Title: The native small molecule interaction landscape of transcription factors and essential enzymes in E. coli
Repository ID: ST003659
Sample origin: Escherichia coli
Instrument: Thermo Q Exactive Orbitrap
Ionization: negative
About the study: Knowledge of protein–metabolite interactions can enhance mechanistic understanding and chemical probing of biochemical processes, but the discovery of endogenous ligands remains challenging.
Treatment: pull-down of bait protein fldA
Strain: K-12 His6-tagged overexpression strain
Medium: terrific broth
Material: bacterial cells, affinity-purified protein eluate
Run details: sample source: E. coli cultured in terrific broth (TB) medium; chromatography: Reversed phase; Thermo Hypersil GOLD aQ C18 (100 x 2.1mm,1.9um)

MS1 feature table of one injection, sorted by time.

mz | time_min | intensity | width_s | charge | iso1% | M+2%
311.222 | 0.27 | 1.1e4 | 12 | - | - | -
168.102 | 0.30 | 1.1e4 | 21 | - | - | -
194.977 | 0.32 | 1.1e4 | 13 | - | - | -
348.866 | 0.34 | 9.9e3 | 9 | - | - | -
180.066 | 0.36 | 1.2e4 | 35 | - | - | -
214.152 | 0.36 | 9.6e3 | 8 | - | - | -
295.228 | 0.38 | 9.8e3 | 10 | - | - | -
267.160 | 0.40 | 1.1e4 | 27 | - | - | -
1281.973 | 0.40 | 1.1e4 | 18 | - | - | -
290.893 | 0.42 | 1.2e4 | 42 | - | - | -
107.049 | 0.42 | 1.2e4 | 44 | - | - | -
1481.959 | 0.42 | 1.1e4 | 23 | - | - | -
138.940 | 0.42 | 8.6e3 | 15 | - | - | -
131.045 | 0.45 | 1.2e4 | 24 | - | - | -
352.857 | 0.45 | 1.0e4 | 15 | - | - | -
282.947 | 0.47 | 1.4e4 | 46 | - | - | -
129.036 | 0.47 | 1.0e4 | 22 | - | - | -
118.950 | 0.47 | 9.0e3 | 9 | - | - | -
147.029 | 0.49 | 2.8e4 | 24 | - | - | -
237.113 | 0.49 | 9.3e3 | 9 | - | - | -
233.924 | 0.51 | 1.2e4 | 9 | - | - | -
264.160 | 0.51 | 1.0e4 | 15 | - | - | -
270.904 | 0.51 | 8.4e3 | 9 | - | - | -
121.069 | 0.53 | 1.1e4 | 21 | - | - | -
239.165 | 0.53 | 1.0e4 | 27 | - | - | -
134.060 | 0.53 | 9.7e3 | 6 | - | - | -
135.920 | 0.53 | 9.5e3 | 18 | - | - | -
306.849 | 0.53 | 9.3e3 | 8 | - | - | -
147.044 | 0.55 | 1.0e4 | 10 | - | - | -
181.013 | 0.57 | 8.4e3 | 10 | - | - | -
142.899 | 0.60 | 1.3e4 | 27 | - | - | -
156.074 | 0.60 | 9.8e3 | 40 | - | - | -
121.031 | 0.60 | 9.7e3 | 14 | - | - | -
123.055 | 0.60 | 9.4e3 | 9 | - | - | -
168.102 | 0.62 | 1.3e4 | 18 | - | - | -
179.091 | 0.62 | 1.2e4 | 14 | - | - | -
130.094 | 0.62 | 1.1e4 | 44 | - | - | -
116.961 | 0.66 | 1.5e4 | 46 | - | - | -
138.909 | 0.66 | 1.1e4 | 44 | - | - | -
169.069 | 0.66 | 1.1e4 | 14 | - | - | -
